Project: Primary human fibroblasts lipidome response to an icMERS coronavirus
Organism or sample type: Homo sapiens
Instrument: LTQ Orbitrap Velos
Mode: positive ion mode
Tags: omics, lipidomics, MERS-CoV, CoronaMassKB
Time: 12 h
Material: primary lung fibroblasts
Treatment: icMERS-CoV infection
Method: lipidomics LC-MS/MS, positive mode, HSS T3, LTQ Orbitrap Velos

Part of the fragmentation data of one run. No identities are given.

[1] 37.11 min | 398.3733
(128.038 97)
(299.230 168)
(322.372 58)
(325.117 81)
(334.823 106)
(338.362 364)
(353.419 79)
(362.331 59)
(380.465 999)
(381.415 300)

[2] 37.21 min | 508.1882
(225.145 14)
(237.012 408)
(270.964 20)
(324.100 15)
(354.398 34)
(445.471 25)
(459.162 999)
(489.479 61)
(490.510 193)
(491.573 59)

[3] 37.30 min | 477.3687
(185.106 186)
(255.176 192)
(271.292 240)
(351.292 290)
(377.745 248)
(417.396 210)
(419.492 313)
(435.435 370)
(458.887 389)
(460.381 999)

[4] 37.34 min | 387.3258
(131.038 88)
(156.993 50)
(173.051 177)
(181.146 56)
(201.133 999)
(219.089 61)
(327.158 66)
(341.329 77)
(352.399 60)
(369.352 296)

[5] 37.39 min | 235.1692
(108.973 63)
(111.107 62)
(113.104 119)
(118.111 999)
(175.101 75)
(179.139 260)
(189.098 63)
(193.087 90)
(207.127 118)
(217.135 430)

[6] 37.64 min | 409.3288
(139.102 56)
(151.095 69)
(181.126 47)
(307.252 56)
(335.400 72)
(343.349 50)
(349.299 109)
(378.754 55)
(391.449 999)
(392.417 99)

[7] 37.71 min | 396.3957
(109.057 294)
(111.091 299)
(192.177 305)
(309.113 257)
(322.703 267)
(338.660 738)
(351.309 289)
(354.359 554)
(360.368 741)
(379.386 999)

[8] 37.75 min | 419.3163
(71.028 95)
(85.079 247)
(113.037 120)
(127.049 701)
(141.053 126)
(148.961 166)
(261.160 165)
(275.147 999)
(289.209 185)
(293.227 351)

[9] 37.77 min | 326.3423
(98.972 146)
(211.210 110)
(219.190 99)
(242.149 133)
(251.005 999)
(280.217 94)
(291.117 106)
(296.183 88)
(308.280 353)
(309.274 314)

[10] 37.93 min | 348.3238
(149.142 259)
(172.091 330)
(191.157 124)
(220.190 125)
(222.120 230)
(250.261 314)
(290.339 414)
(312.000 156)
(330.239 999)
(331.345 153)

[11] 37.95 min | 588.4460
(185.104 362)
(241.180 999)
(311.350 579)
(315.299 574)
(371.386 301)
(427.417 184)
(511.548 319)
(570.814 186)
(571.563 561)
(579.554 106)

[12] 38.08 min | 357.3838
(118.891 480)
(127.039 582)
(160.851 555)
(182.207 527)
(198.968 504)
(212.237 598)
(231.791 519)
(297.340 573)
(312.327 999)
(339.350 610)

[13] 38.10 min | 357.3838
(171.051 142)
(183.102 273)
(259.170 224)
(265.328 215)
(295.314 172)
(298.137 145)
(315.105 142)
(327.169 330)
(339.277 999)
(340.070 160)

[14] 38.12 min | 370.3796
(110.999 66)
(129.043 311)
(147.077 262)
(177.097 38)
(241.148 202)
(253.260 40)
(259.179 451)
(326.375 193)
(353.420 999)
(355.172 427)

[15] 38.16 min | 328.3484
(175.059 101)
(237.189 179)
(251.054 377)
(252.018 477)
(252.992 999)
(257.125 165)
(268.129 123)
(283.018 125)
(310.238 325)
(311.333 336)

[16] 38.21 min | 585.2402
(211.098 372)
(340.022 307)
(566.138 38)
(567.588 311)
(568.296 999)

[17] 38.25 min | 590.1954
(193.028 113)
(300.165 99)
(369.155 89)
(507.939 87)
(516.528 99)
(530.394 195)
(555.645 108)
(571.546 584)
(572.520 347)
(573.508 999)

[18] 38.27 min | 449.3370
(183.051 65)
(239.075 58)
(299.079 78)
(321.189 54)
(387.332 92)
(389.413 164)
(404.416 247)
(431.430 999)
(432.487 200)
(441.331 61)

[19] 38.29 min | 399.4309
(111.105 102)
(129.068 250)
(199.075 159)
(231.268 62)
(255.180 996)
(273.297 173)
(296.362 55)
(299.185 999)
(300.246 59)
(381.397 335)

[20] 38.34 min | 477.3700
(237.178 77)
(319.301 82)
(394.427 135)
(417.241 209)
(418.318 131)
(421.323 80)
(431.495 165)
(432.473 208)
(459.368 999)
(460.485 322)

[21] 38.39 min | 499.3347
(387.208 132)
(443.271 999)
(499.333 135)

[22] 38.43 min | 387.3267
(91.029 37)
(155.076 51)
(172.978 79)
(189.144 42)
(201.054 999)
(219.124 49)
(302.094 38)
(327.691 54)
(331.298 45)
(369.290 245)

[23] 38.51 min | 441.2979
(269.198 401)
(287.291 274)
(315.252 572)
(357.395 358)
(381.364 336)
(383.206 263)
(385.293 341)
(423.485 998)
(424.349 999)
(432.293 222)

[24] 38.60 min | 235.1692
(113.045 75)
(118.132 999)
(119.026 69)
(121.101 100)
(129.003 80)
(157.120 125)
(189.138 193)
(193.097 73)
(207.236 172)
(217.216 805)

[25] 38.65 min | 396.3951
(123.033 73)
(311.109 149)
(336.150 125)
(338.235 98)
(350.793 136)
(354.344 224)
(361.402 83)
(368.432 108)
(378.369 999)
(379.439 587)

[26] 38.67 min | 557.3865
(215.122 154)
(471.732 209)
(483.585 174)
(497.033 346)
(498.414 379)
(499.416 349)
(528.422 278)
(539.044 518)
(539.723 918)
(540.549 999)

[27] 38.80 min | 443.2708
(315.246 63)
(323.321 60)
(331.163 61)
(383.065 113)
(385.267 76)
(387.206 999)
(388.417 59)
(402.367 51)
(425.322 368)
(426.370 263)

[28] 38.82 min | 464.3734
(137.092 13)
(275.221 23)
(321.303 22)
(382.309 13)
(401.412 13)
(404.486 24)
(406.322 17)
(419.262 999)
(419.952 26)
(447.279 182)

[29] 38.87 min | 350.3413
(86.051 146)
(109.115 282)
(110.046 146)
(127.087 102)
(154.171 121)
(191.168 254)
(235.223 200)
(314.264 210)
(315.289 137)
(332.266 999)

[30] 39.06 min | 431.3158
(98.984 999)
(125.132 193)
(149.023 576)
(208.953 397)
(210.950 175)
(311.296 85)
(343.016 123)
(361.024 115)
(372.961 90)
(373.952 85)

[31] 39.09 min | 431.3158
(125.048 999)
(141.109 439)
(273.225 244)
(289.201 633)
(291.220 200)
(307.198 487)
(319.136 184)
(321.052 482)
(375.262 168)
(413.355 479)

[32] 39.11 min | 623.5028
(199.176 96)
(267.252 115)
(337.379 747)
(339.386 999)
(539.257 84)
(549.669 172)
(565.824 120)
(605.689 314)
(606.547 169)
(615.136 101)

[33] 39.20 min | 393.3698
(149.008 193)
(149.992 263)
(280.194 203)
(281.167 424)
(333.294 241)
(335.302 142)
(347.343 244)
(357.314 273)
(375.430 999)
(376.315 532)

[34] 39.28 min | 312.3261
(118.117 426)
(172.203 559)
(184.130 326)
(225.180 447)
(227.086 337)
(256.299 283)
(277.150 291)
(284.201 685)
(294.339 999)
(295.212 510)

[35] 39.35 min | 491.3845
(406.025 256)
(411.181 101)
(431.397 208)
(432.509 107)
(448.423 103)
(463.551 148)
(473.394 999)
(474.430 262)
(475.572 144)
(482.945 189)

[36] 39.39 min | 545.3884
(123.110 141)
(461.510 155)
(487.581 270)
(500.385 391)
(509.558 335)
(510.590 315)
(517.610 129)
(526.786 341)
(527.465 999)
(528.458 376)

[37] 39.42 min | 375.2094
(120.081 55)
(121.088 28)
(123.117 8)
(232.872 8)
(254.092 21)
(263.083 183)
(270.244 13)
(319.146 758)
(375.208 999)

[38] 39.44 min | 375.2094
(121.089 39)
(123.119 38)
(165.097 36)
(211.115 26)
(263.156 41)
(319.154 999)
(320.222 60)
(347.329 29)
(357.280 186)
(359.090 160)

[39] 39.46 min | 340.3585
(85.070 53)
(95.087 63)
(97.106 114)
(125.103 52)
(228.122 73)
(248.278 78)
(268.305 940)
(284.343 999)
(298.288 65)
(305.281 50)

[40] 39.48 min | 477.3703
(271.137 106)
(415.386 125)
(417.260 122)
(421.289 138)
(432.380 312)
(441.337 68)
(452.358 92)
(459.492 999)
(460.383 307)
(461.394 82)

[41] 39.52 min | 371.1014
(149.045 40)
(266.999 306)
(268.979 31)
(281.052 71)
(285.010 999)
(299.062 65)
(325.330 45)
(339.039 42)
(342.372 26)
(355.070 647)

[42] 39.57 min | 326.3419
(137.021 207)
(199.982 133)
(240.229 134)
(251.174 185)
(267.317 167)
(282.165 174)
(283.200 208)
(284.285 261)
(308.293 999)
(309.295 366)

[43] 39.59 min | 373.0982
(266.999 38)
(268.000 28)
(268.997 146)
(270.975 23)
(283.050 27)
(283.262 46)
(285.009 128)
(286.009 71)
(287.007 489)
(357.068 999)

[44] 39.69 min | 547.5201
(209.203 21)
(210.141 999)
(210.980 12)
(227.186 301)
(512.560 30)
(513.532 17)
(529.599 42)
(530.598 713)
(531.503 19)

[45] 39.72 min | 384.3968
(211.154 106)
(310.382 878)
(324.388 265)
(328.294 165)
(334.414 166)
(336.816 130)
(338.773 135)
(342.409 325)
(349.166 124)
(366.332 999)

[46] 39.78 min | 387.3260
(173.151 158)
(187.009 76)
(201.081 999)
(203.107 54)
(217.216 86)
(219.198 170)
(253.188 71)
(351.320 63)
(369.342 491)
(370.042 58)

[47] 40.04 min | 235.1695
(118.089 999)
(129.073 32)
(175.133 101)
(179.127 513)
(193.088 174)
(217.177 749)
(218.207 117)

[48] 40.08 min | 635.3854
(282.897 32)
(345.125 166)
(373.159 55)
(401.187 997)
(429.216 72)
(455.027 33)
(457.250 999)
(523.262 176)
(579.322 283)
(635.386 137)

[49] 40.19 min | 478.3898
(123.136 15)
(351.295 16)
(409.393 24)
(419.416 48)
(433.401 168)
(434.387 999)
(437.425 15)
(438.517 14)
(462.548 29)
(471.169 23)

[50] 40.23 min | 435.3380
(85.101 357)
(127.080 311)
(128.158 276)
(142.106 288)
(276.161 224)
(291.256 307)
(294.208 245)
(309.283 300)
(375.365 276)
(417.483 999)

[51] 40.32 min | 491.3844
(206.114 89)
(313.025 87)
(403.384 162)
(406.479 164)
(431.453 125)
(433.444 223)
(434.360 87)
(455.234 171)
(473.513 999)
(474.536 143)

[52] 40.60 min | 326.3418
(99.110 194)
(102.073 198)
(174.934 301)
(183.210 205)
(251.031 999)
(254.309 326)
(269.230 237)
(298.373 190)
(308.314 881)
(309.241 425)

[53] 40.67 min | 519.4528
(251.197 33)
(252.202 38)
(363.318 23)
(364.326 127)
(365.329 93)
(406.324 159)
(407.327 245)
(447.405 34)
(504.429 79)
(519.452 999)

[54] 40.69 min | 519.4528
(357.311 67)
(364.345 174)
(405.414 70)
(406.366 626)
(407.338 999)
(431.312 103)
(501.420 341)
(502.485 95)
(504.551 164)
(511.050 118)

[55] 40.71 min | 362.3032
(241.838 306)
(243.151 130)
(248.109 202)
(249.131 329)
(302.280 174)
(304.205 299)
(317.978 306)
(319.943 168)
(344.318 789)
(345.208 999)

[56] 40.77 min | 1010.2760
(340.166 108)
(468.341 43)
(608.425 62)
(636.217 899)
(653.540 123)
(654.383 999)
(777.091 126)
(859.885 41)
(925.758 115)
(993.331 70)

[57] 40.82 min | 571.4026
(349.311 116)
(413.381 156)
(458.498 115)
(508.696 121)
(513.701 180)
(552.883 184)
(553.736 999)
(554.559 579)
(562.507 108)
(563.117 181)

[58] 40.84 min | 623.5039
(128.060 266)
(311.237 267)
(313.280 839)
(367.387 414)
(533.746 625)
(563.639 303)
(567.593 246)
(591.737 224)
(605.578 999)
(606.638 671)

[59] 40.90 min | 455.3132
(175.022 442)
(245.240 77)
(315.170 999)
(329.235 612)
(394.971 97)
(399.412 106)
(413.430 74)
(436.828 165)
(437.512 661)
(438.462 623)

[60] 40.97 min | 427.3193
(111.127 98)
(129.041 157)
(143.043 89)
(185.092 75)
(217.184 77)
(269.133 999)
(287.343 124)
(307.323 281)
(315.308 158)
(409.229 387)
